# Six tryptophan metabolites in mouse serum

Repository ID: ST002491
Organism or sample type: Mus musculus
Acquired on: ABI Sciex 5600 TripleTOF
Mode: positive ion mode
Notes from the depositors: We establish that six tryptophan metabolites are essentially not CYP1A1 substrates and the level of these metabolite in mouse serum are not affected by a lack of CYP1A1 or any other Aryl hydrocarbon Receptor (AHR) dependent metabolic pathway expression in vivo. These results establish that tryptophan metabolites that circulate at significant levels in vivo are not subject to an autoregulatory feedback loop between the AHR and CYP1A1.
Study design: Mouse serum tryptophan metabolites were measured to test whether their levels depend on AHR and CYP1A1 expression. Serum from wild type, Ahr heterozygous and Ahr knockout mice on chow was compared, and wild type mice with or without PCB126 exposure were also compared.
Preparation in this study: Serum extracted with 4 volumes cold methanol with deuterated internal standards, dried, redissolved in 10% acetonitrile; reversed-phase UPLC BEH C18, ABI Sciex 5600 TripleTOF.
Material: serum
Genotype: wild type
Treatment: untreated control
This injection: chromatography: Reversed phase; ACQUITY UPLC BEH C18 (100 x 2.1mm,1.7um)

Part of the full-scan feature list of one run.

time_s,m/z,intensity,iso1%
1119,340.3565,5.2e2,-
1119,431.7475,4.9e2,-
1119,934.5352,4.4e2,-
1119,401.3411,3.9e2,-
1119,701.4545,3.7e2,-
1119,118.0856,3.6e2,-
1119,243.8842,3.4e2,-
1119,128.9598,3.0e2,-
1119,388.2537,2.8e2,-
1119,141.9578,2.8e2,-
1121,385.3458,9.6e2,39
1121,383.3315,6.6e2,-
1124,510.3549,1.4e3,-
1124,384.3375,5.4e2,-
1124,414.3277,2.5e2,-
1124,99.9677,2.3e2,-
1126,295.6786,1.8e3,-
1126,304.6653,9.2e2,-
1126,325.1777,7.5e2,-
1126,776.5300,6.9e2,-
1126,642.3691,5.5e2,-
1126,305.1612,5.4e2,-
1126,343.1750,4.8e2,-
1126,497.4232,4.6e2,-
1126,396.2574,3.0e2,-
1129,435.2596,6.6e2,-
1129,533.3581,5.0e2,-
1131,851.5835,6.8e2,-
1131,368.2670,4.8e2,-
1131,898.5824,4.7e2,-
1131,480.2797,3.6e2,-
1136,800.5742,1.1e3,-
1136,270.2799,4.2e2,-
1138,608.4661,2.0e3,39
1138,896.5633,9.5e2,-
1138,856.5768,6.1e2,-
1138,173.0786,3.4e2,-
1140,818.5884,2.0e3,-
1140,469.3655,1.9e3,33
1140,717.5921,1.6e3,55
1140,730.5389,1.4e3,66
1140,800.5814,9.9e2,-
1140,805.6164,9.1e2,-
1140,784.5828,8.9e2,-
1140,489.3037,7.4e2,-
1140,817.5801,7.4e2,-
1140,740.5634,7.0e2,-
1140,882.5908,6.4e2,-
1140,876.5914,6.2e2,-
1140,892.5910,6.2e2,-
1140,423.2644,5.7e2,-
1140,606.3129,5.1e2,-
1140,414.7657,5.1e2,-
1140,511.3501,4.5e2,-
1140,764.5189,4.3e2,-
1140,826.5947,3.7e2,-
1140,606.3758,3.6e2,-
1140,184.0579,3.4e2,-
1143,623.3195,1.3e3,40
1143,524.3715,1.2e3,47
1143,764.5571,1.1e3,57
1143,739.5659,8.4e2,-
1143,335.1266,7.7e2,-
1143,319.2639,6.8e2,-
1143,768.5526,6.7e2,-
1143,847.5605,6.0e2,-
1143,576.2689,5.1e2,-
1143,904.5502,4.9e2,-
1143,820.5515,4.7e2,-
1143,873.5697,4.5e2,-
1143,835.5960,4.4e2,-
1143,664.4513,4.3e2,-
1143,526.2937,4.1e2,-
1143,337.2738,3.8e2,-
1143,383.1822,3.7e2,-
1143,724.4535,3.7e2,-
1143,852.6031,3.5e2,-
1143,373.1839,3.0e2,-
1145,504.3247,1.5e3,46
1145,788.5404,1.4e3,55
1145,729.5899,1.1e3,58
1145,789.5537,9.5e2,-
1145,743.5740,9.1e2,-
1145,531.2650,8.3e2,-
1145,742.5722,7.3e2,-
1145,381.3517,7.3e2,-
1145,397.7548,6.1e2,-
1145,740.5139,5.7e2,-
1145,722.5083,5.6e2,-
1145,601.3338,4.6e2,-
1145,396.2632,4.5e2,-
1145,357.1537,4.4e2,-
1145,217.1051,3.8e2,-
1145,392.2882,3.6e2,-
1145,233.1154,3.0e2,-
1148,385.2601,1.8e3,53
1148,283.2635,1.6e3,-
1148,247.2427,1.6e3,-
1148,368.2861,1.4e3,55
1148,425.2753,1.4e3,37
1148,374.3269,1.2e3,-
1148,605.3087,1.1e3,-
1148,488.3015,9.6e2,-
1148,411.2727,9.5e2,-
1148,413.2202,8.9e2,-
1148,583.3255,8.6e2,-
1148,446.3713,8.3e2,-
1148,393.2620,8.0e2,-
1148,822.4678,8.0e2,-
1148,645.3039,7.2e2,-
1148,541.1759,7.0e2,-
1148,431.2280,7.0e2,-
1148,797.5487,6.8e2,-
1148,452.2231,6.6e2,-
1148,190.1386,6.4e2,-
1148,801.5839,5.9e2,-
1148,532.2675,5.8e2,-
1148,368.1829,5.7e2,-
1148,521.3422,5.5e2,-
1148,879.5436,5.5e2,-
1148,843.6014,4.7e2,-
1148,554.2871,4.5e2,-
1148,355.2848,4.3e2,-
1148,353.2698,3.6e2,-
1148,236.1636,3.4e2,-
1148,449.1946,3.0e2,-
1148,261.1314,2.9e2,-
1148,415.2130,2.8e2,-
1148,580.4670,2.6e2,-
1150,411.2181,1.1e3,-
1150,395.2719,8.8e2,-
1150,493.2482,8.4e2,33
1150,522.3545,8.1e2,-
1150,497.3444,7.7e2,-
1150,384.2629,5.5e2,-
1150,491.2779,4.9e2,-
1150,401.2157,3.9e2,-
1150,457.2337,3.5e2,-
1150,338.2199,3.0e2,-
1150,269.1365,2.8e2,-
1150,279.0944,2.2e2,-
1152,410.2125,1.3e3,-
1152,269.2479,7.2e2,-
1152,555.2919,6.8e2,-
1152,382.2759,4.9e2,-
1152,512.3449,3.2e2,-
1152,337.2233,2.5e2,-
1155,251.2363,4.5e2,-
1155,393.2960,4.1e2,-
1157,282.2216,4.7e2,-
1157,329.1583,4.4e2,-
1157,371.1027,3.3e2,-
1157,103.9552,2.6e2,-
1157,214.1133,1.9e2,-
1159,135.9255,2.5e2,-
1159,105.9540,1.9e2,-
1162,525.3636,4.1e2,-
1162,483.3575,3.5e2,-
1162,210.9356,1.6e2,-
1164,367.3362,8.9e2,-
1164,487.2857,6.3e2,-
1164,486.2805,5.2e2,-
1164,527.2998,4.7e2,-
1164,283.8276,4.1e2,-
1164,368.3422,3.9e2,-
1164,146.9788,3.2e2,-
1164,184.8846,2.1e2,-
1164,149.9881,1.9e2,-
1164,465.7856,1.8e2,-
1164,312.8047,1.6e2,-
1164,108.0801,1.2e2,-
1169,314.8253,3.0e2,-
1169,132.9308,1.8e2,-
1171,213.8884,9.1e2,-
1171,370.8339,6.2e2,-
1171,239.8887,6.1e2,-
1171,212.8802,4.7e2,-
1171,282.9101,3.4e2,-
1171,313.8142,2.7e2,-
1171,150.9293,1.8e2,-
1171,517.2973,1.6e2,-
1174,172.9766,7.9e2,-
1174,358.8114,7.6e2,-
1174,420.7879,6.6e2,36
1174,348.7844,6.0e2,-
1174,377.7864,3.0e2,-
1174,360.8105,2.7e2,-
1174,329.8082,2.4e2,-
1174,541.3931,1.6e2,-
1176,120.9681,8.3e2,-
1176,270.8860,5.5e2,-
1176,508.7115,5.4e2,-
1176,149.9562,4.8e2,-
1176,434.7130,4.7e2,-
1176,274.8583,4.6e2,-
1176,391.7855,4.3e2,-
1176,253.9080,3.8e2,-
1176,209.9377,3.4e2,-
1176,254.9137,3.2e2,-
1176,515.6895,3.1e2,-
